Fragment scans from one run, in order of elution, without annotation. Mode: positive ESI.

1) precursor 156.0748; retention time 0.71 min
{"ions": [[78.9971,9.2],[83.0117,9.2],[95.0586,7.0],[98.0951,3.8],[113.0562,9.2],[124.0506,9.8],[131.9757,13.6],[141.0497,13.3],[156.0744,100.0]]}

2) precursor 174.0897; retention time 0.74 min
{"ions": [[82.0342,11.2],[157.0484,8.5],[157.0718,13.5],[160.0394,15.8],[160.1563,5.4],[174.0876,100.0]]}

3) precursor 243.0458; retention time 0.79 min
{"ions": [[82.0617,12.7],[91.0526,15.9],[98.0250,15.9],[110.0693,12.2],[113.0572,12.2],[116.0651,11.6],[122.0772,16.4],[132.0882,12.2],[136.0197,14.8],[154.0818,23.3],[163.0862,11.6],[167.9883,12.2],[181.0769,12.7],[183.0988,18.0],[189.0332,19.6],[189.0585,18.0],[203.0355,11.6],[205.0541,11.6],[208.0392,15.9],[210.1124,14.8],[216.9665,11.6],[219.0993,16.9],[222.0193,12.7],[224.0891,17.5],[227.1341,16.4],[232.0423,15.3],[236.1375,22.2],[237.1330,16.4],[240.1359,15.9],[241.0694,35.4],[243.0466,100.0]]}

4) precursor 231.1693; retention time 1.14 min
{"ions": [[84.0781,11.4],[86.0957,13.6],[107.0849,10.7],[116.0712,6.8],[118.0768,7.8],[121.0666,7.1],[151.0714,10.1],[153.0161,7.8],[157.1001,6.2],[158.0685,10.4],[166.9507,7.8],[167.0638,9.4],[171.9639,10.1],[174.0957,10.1],[175.0306,7.1],[176.0581,8.8],[178.1013,6.8],[183.0647,6.8],[184.1331,11.7],[184.8317,12.0],[190.0692,9.7],[191.0828,8.4],[192.0224,7.1],[195.0701,13.0],[198.1267,6.5],[201.0918,8.8],[208.1267,9.4],[211.0043,5.8],[224.1034,5.2],[231.1726,100.0]]}

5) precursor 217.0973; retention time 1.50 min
{"ions": [[97.9906,7.9],[133.9661,6.8],[135.0464,8.9],[136.0763,6.8],[144.0784,16.8],[144.1570,8.6],[145.0806,17.1],[147.9791,12.3],[154.0344,10.6],[158.0130,11.0],[159.1083,7.2],[170.0222,7.9],[171.0080,4.1],[171.0876,11.3],[173.0772,5.5],[177.0158,7.9],[177.0398,6.8],[177.0704,7.2],[178.0867,6.2],[189.0367,5.5],[189.0725,5.5],[198.0605,5.8],[198.0828,6.8],[198.1528,5.8],[200.0753,13.4],[200.1408,4.5],[204.0264,9.2],[205.0544,9.9],[207.1147,11.3],[211.0607,9.2],[213.9426,4.8],[215.0158,6.8],[217.0982,100.0]]}

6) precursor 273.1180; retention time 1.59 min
{"ions": [[125.0659,8.3],[129.0482,6.1],[142.9740,14.6],[165.1115,4.5],[170.0537,8.0],[171.0396,100.0],[172.0419,26.4],[184.0718,5.4],[190.0522,10.2],[191.0609,3.8],[192.9878,7.3],[199.0780,18.2],[201.0714,8.6],[203.0191,7.6],[203.0901,7.3],[213.1332,8.3],[215.0681,5.4],[217.0766,7.3],[221.0157,12.1],[231.0039,5.1],[250.0266,7.3],[258.0698,5.1],[258.1505,6.4],[270.0198,5.1],[271.1644,7.0],[273.1174,15.9]]}

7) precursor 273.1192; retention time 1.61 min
{"ions": [[84.0419,6.8],[109.0514,5.3],[114.0531,4.9],[130.0849,5.7],[171.0393,100.0],[172.0424,7.4],[173.0393,5.1],[179.1172,4.7],[184.0713,15.5],[189.0529,6.1],[193.0717,12.3],[199.0706,45.1],[200.0380,6.4],[201.0724,4.9],[208.0878,6.8],[225.1168,5.7],[225.2312,6.4],[230.0796,5.5],[234.0731,6.1],[240.0806,4.7],[242.0789,6.1],[249.0397,7.4],[255.0255,4.7],[259.0590,5.5],[259.1161,4.4],[261.0711,6.8],[271.1563,10.0],[273.1208,37.5]]}

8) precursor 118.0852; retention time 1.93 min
{"ions": [[113.0370,13.3],[118.0855,100.0]]}

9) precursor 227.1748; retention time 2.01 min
{"ions": [[96.0823,14.6],[97.0590,9.4],[121.0274,9.1],[126.9557,11.0],[136.0768,7.9],[198.9979,14.2],[199.0958,6.7],[227.1777,100.0]]}

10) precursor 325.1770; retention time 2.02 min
{"ions": [[80.9444,27.8],[107.0580,9.6],[116.0694,60.8],[119.0370,13.0],[120.0794,18.3],[123.1131,23.5],[124.0493,22.6],[127.0510,20.0],[135.0431,21.7],[157.0975,21.7],[158.0987,17.4],[159.0693,22.6],[165.0639,18.3],[172.1346,20.0],[176.9673,21.7],[179.0701,13.9],[185.1548,20.0],[195.1181,15.6],[201.0025,16.5],[207.1089,100.0],[213.1580,14.8],[225.1028,20.9],[227.0049,21.7],[245.2261,13.0],[246.0734,21.7],[247.0311,15.6],[255.0860,11.3],[282.0924,16.5],[307.0695,27.8],[308.1837,16.5],[309.1329,21.7],[318.0117,16.5]]}

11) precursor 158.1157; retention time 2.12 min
{"ions": [[86.0946,7.7],[97.0045,5.6],[97.0279,6.2],[97.1010,11.0],[106.9905,12.5],[120.0056,8.6],[125.0025,5.6],[135.0045,7.4],[140.9597,5.9],[141.1527,10.4],[154.1719,8.0],[154.8081,5.9],[158.1152,100.0]]}

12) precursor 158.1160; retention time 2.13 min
{"ions": [[83.0448,8.9],[86.0947,12.1],[88.9794,4.7],[97.0635,5.5],[97.0999,7.9],[99.0125,5.3],[106.9846,8.4],[118.0664,6.3],[124.0753,7.4],[140.1065,5.0],[142.9825,6.8],[158.1166,100.0]]}

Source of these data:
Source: Homo sapiens
Acquired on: maXis
Method: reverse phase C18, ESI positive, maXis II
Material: feces
Extract: methanol-water (1:1)
Clinical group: healthy
Project: twin study
